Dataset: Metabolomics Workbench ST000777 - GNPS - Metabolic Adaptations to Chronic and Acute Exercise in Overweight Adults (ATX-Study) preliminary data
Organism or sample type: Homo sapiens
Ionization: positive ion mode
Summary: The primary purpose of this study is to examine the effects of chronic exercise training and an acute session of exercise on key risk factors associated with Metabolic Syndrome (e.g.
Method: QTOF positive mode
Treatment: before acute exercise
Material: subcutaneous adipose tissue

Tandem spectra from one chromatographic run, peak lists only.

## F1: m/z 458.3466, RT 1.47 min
```text
458.3430		100
441.3218		85
315.1768		54
165.0898		17
121.0625		11
291.2344		6
353.9820		5
271.1554		4
88.1153		4
335.2614		4
209.1218		3
441.3546		3
177.1213		3
```

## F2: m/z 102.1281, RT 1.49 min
```text
102.1296		100
60.0468		31
60.0837		20
57.0726		1
```

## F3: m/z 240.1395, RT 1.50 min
```text
195.1172		100
223.1158		79
240.1374		47
127.0871		29
89.0627		19
133.0901		18
195.1344		14
73.0370		4
```

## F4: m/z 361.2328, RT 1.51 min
```text
240.9881		100
257.0004		19
301.0147		14
```

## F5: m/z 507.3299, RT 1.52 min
```text
507.3292		100
490.2388		62
490.2183		24
105.0701		14
106.0747		11
119.0507		8
250.1165		5
424.1923		3
```

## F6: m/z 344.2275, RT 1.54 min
```text
327.0789		100
327.0049		83
251.0017		62
98.9860		28
174.9918		25
344.2284		19
327.1989		13
152.0600		11
229.1042		7
327.1856		7
251.0473		6
119.0863		5
99.0076		4
133.0846		3
```

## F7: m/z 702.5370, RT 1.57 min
```text
702.5319		100
685.5090		10
425.3350		3
133.0911		3
89.0583		3
```

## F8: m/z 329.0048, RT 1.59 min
```text
98.9851		100
329.0023		70
174.9910		55
253.0035		44
250.9980		36
176.9867		35
88.1118		4
```

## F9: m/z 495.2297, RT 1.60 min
```text
495.2302		100
413.2677		12
374.9408		11
375.1778		9
356.8379		7
199.0514		5
354.8238		5
119.0856		4
317.1287		4
```

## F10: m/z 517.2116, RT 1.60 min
```text
517.2045		100
394.8672		14
88.1141		4
394.9050		2
```

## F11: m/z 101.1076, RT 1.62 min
```text
101.1109		100
59.0627		31
56.0634		23
84.0859		10
83.0935		10
59.0688		6
55.0584		2
```

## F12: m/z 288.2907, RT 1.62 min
```text
288.2888		100
229.2149		11
271.2220		9
88.0805		8
88.1114		4
271.1331		3
```

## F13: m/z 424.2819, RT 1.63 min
```text
407.3367		100
239.1469		56
407.2618		35
407.2438		32
155.0128		31
424.2784		30
253.2489		9
155.0013		7
88.1128		5
```

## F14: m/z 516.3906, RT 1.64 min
```text
499.3616		100
471.3157		83
415.2443		41
368.1307		38
277.2293		33
359.1908		28
221.1363		22
121.0633		5
119.0482		5
```

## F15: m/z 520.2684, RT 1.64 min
```text
503.2368		100
383.1815		15
369.1665		12
105.0707		9
119.0552		9
293.1063		5
249.1213		4
119.0814		3
```

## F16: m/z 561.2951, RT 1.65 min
```text
561.2952		100
59.0632		12
336.8691		8
476.1360		7
501.0172		2
```

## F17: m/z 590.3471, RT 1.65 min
```text
590.3491		100
88.1131		30
```

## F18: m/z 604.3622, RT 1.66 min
```text
102.1283		100
177.1124		27
273.0363		20
101.1085		18
```

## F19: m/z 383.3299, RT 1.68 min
```text
383.3325		100
322.9884		25
271.1544		13
130.9314		11
278.9739		10
218.9455		10
172.9809		8
327.0795		8
339.0100		8
88.1141		7
256.9612		6
242.9302		6
174.9212		5
201.0075		5
218.9092		5
323.1911		4
323.2241		4
322.9298		4
321.0069		4
301.1459		4
190.9877		4
296.1958		4
```

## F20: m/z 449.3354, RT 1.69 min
```text
370.9654		100
326.9718		70
240.9807		40
238.9604		40
390.2080		38
388.9989		38
348.2183		36
285.0308		33
282.9401		33
59.0649		29
328.8666		24
329.0074		24
323.0287		23
432.2600		13
```

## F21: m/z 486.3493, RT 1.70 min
```text
486.3483		100
88.1138		18
426.0745		8
441.3225		6
329.1648		5
165.0909		5
271.1498		5
425.9463		4
426.0541		4
100.1094		4
322.0047		3
426.2242		2
121.0657		2
426.2041		2
325.3349		2
100.1201		1
132.1344		1
```

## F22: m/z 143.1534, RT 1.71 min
```text
143.1559		100
101.1097		23
59.0621		15
84.0824		6
102.0942		5
59.0717		3
83.0507		1
125.1073		1
```

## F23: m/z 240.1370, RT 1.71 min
```text
240.1372		100
127.0870		30
223.1295		23
195.1241		19
133.0873		18
223.1146		15
85.0426		6
195.1374		5
```

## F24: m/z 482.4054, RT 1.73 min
```text
465.3748		100
283.1769		69
100.1160		29
256.9701		15
89.0615		12
341.2592		11
341.2749		11
88.1149		9
133.0878		7
```

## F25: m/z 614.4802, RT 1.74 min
```text
614.4778		100
532.3387		49
555.1619		16
473.2670		15
415.2563		14
597.4419		12
555.1777		10
597.4622		7
473.2844		4
59.0683		4
```

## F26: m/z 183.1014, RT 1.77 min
```text
141.1006		100
99.0561		58
123.0936		52
183.1009		47
137.0768		34
101.1059		29
98.9883		23
77.0401		20
141.1106		14
84.0793		11
124.1136		6
105.0355		6
```

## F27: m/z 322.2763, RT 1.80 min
```text
235.1813		100
322.2756		15
86.0970		13
262.9813		6
88.1168		5
239.1522		3
100.1135		3
280.1852		3
262.9980		2
239.1400		2
235.2101		2
```

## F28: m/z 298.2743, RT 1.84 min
```text
298.2753		100
73.0316		13
```

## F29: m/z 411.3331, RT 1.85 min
```text
411.3322		100
324.2030		13
165.0910		12
394.2021		5
58.0698		2
```

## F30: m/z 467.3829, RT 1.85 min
```text
467.3838		100
59.0611		11
59.0781		4
100.1095		2
59.0675		2
```

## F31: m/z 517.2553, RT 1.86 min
```text
517.2476		100
119.0874		14
456.9544		9
133.0650		5
435.1669		5
```

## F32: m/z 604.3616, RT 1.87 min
```text
604.3592		100
88.1143		22
544.1407		6
544.2395		6
544.2642		4
```

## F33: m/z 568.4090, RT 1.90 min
```text
510.3545		100
568.4076		14
184.0729		12
492.3444		7
104.1082		2
```

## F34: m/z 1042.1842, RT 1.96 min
```text
532.3362		100
473.2632		37
1042.1816		25
533.3392		12
104.1083		3
474.2678		2
```

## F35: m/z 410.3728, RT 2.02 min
```text
410.3755		100
59.0635		28
393.2586		8
262.9859		6
322.2427		6
149.0179		6
375.2627		6
308.2336		5
165.0938		4
177.0934		4
393.2938		4
392.2029		4
375.2532		4
374.2801		4
163.0763		4
88.1146		4
85.0981		4
327.1951		4
304.2369		3
152.0798		3
100.1149		3
393.0909		3
```

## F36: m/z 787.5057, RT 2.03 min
```text
532.3378		100
787.5063		37
533.3395		30
473.2655		24
474.2707		6
727.2759		5
104.1088		3
327.2850		2
```

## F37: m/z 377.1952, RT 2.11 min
```text
377.1997		100
256.9634		66
317.0197		6
317.1881		6
317.1789		4
196.9170		3
317.2157		2
304.8919		2
214.9627		2
294.1627		2
98.9739		2
208.9922		1
```

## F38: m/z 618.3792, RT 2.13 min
```text
618.3826		100
559.1642		92
558.4379		55
88.1166		20
533.3409		14
500.1662		13
558.1812		8
557.4487		8
499.1461		8
558.4656		7
559.2080		6
557.1639		6
```

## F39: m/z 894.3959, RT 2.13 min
```text
894.3929		100
638.1533		85
594.1659		11
521.1339		6
656.1689		3
```

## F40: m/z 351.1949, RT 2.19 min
```text
310.1706		100
195.8815		21
310.1526		20
298.9142		19
267.1407		12
139.0449		4
```

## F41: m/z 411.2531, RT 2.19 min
```text
310.1652		100
351.2013		42
327.0731		13
```

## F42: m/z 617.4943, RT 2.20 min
```text
557.4406		100
558.1634		49
473.2589		28
532.3400		23
499.1483		17
498.1436		11
301.2203		8
437.1974		6
575.4678		5
361.2423		5
483.1121		5
479.1493		5
575.4485		4
557.1771		4
544.1487		4
499.1714		4
361.2160		3
104.1113		3
576.4189		3
532.3162		2
```

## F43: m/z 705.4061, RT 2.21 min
```text
705.4034		100
645.3284		18
646.3237		6
59.0640		2
```

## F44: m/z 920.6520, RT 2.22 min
```text
860.5964		100
664.3787		13
665.3840		13
903.3483		3
```

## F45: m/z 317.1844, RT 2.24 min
```text
317.1849		100
256.9620		47
255.2300		33
196.9826		25
196.9149		18
152.9282		11
196.9292		8
```

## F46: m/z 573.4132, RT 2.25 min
```text
453.1813		100
573.4158		85
513.1946		4
513.1203		4
513.2386		3
317.1831		3
453.2298		3
256.9579		3
513.2582		2
```

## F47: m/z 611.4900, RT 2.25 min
```text
551.4341		100
295.1936		87
355.2169		8
552.4480		3
```

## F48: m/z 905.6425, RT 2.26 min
```text
845.6165		100
649.3984		29
905.6511		7
785.3187		7
845.6653		4
```

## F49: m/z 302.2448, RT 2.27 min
```text
180.9755		100
181.9699		53
241.9796		15
```

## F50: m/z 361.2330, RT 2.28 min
```text
361.2380		100
240.9852		58
301.2132		47
164.0796		2
```

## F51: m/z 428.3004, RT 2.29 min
```text
428.2999		100
271.1562		47
299.1481		22
165.0921		13
88.1177		9
121.0634		8
233.1850		8
100.1109		6
133.0852		4
102.1255		3
270.3066		2
73.0275		1
100.1199		1
```

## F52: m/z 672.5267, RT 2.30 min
```text
672.5190		100
285.2808		11
655.4922		10
613.3517		9
552.4276		6
612.3122		3
259.1636		3
459.2924		2
89.0600		2
329.2836		2
329.2964		1
```

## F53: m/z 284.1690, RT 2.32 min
```text
239.1525		100
267.1455		87
284.1656		68
88.1130		15
133.0842		13
242.1414		11
177.1095		9
164.0275		7
89.0612		6
73.0372		4
183.1059		2
```

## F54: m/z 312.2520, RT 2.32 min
```text
312.2556		100
183.1033		79
239.1464		62
73.0295		49
267.1516		33
89.0616		23
133.0831		18
267.1328		15
239.1648		15
95.0821		12
295.1404		11
121.0723		7
295.1828		5
121.0637		5
57.0739		2
```

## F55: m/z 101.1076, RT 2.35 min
```text
101.1106		100
59.0623		54
84.0955		28
56.0591		15
55.0611		4
55.0558		3
```

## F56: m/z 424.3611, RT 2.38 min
```text
424.3622		100
239.1506		68
407.3183		59
407.3596		39
88.1241		14
303.9574		8
89.0580		5
```

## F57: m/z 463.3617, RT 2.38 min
```text
403.2192		100
463.3571		55
404.2179		14
321.2153		6
403.2635		3
342.0201		3
```

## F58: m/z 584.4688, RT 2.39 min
```text
584.4681		100
497.2774		15
371.2281		13
497.2990		12
567.4677		6
524.1786		3
133.0837		2
```

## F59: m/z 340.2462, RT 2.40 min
```text
340.2509		100
73.0294		34
211.0882		21
211.1055		21
165.0931		7
57.0729		2
```

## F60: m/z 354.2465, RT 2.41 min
```text
180.9789		100
88.1210		81
337.2033		68
88.1084		35
117.0139		13
```
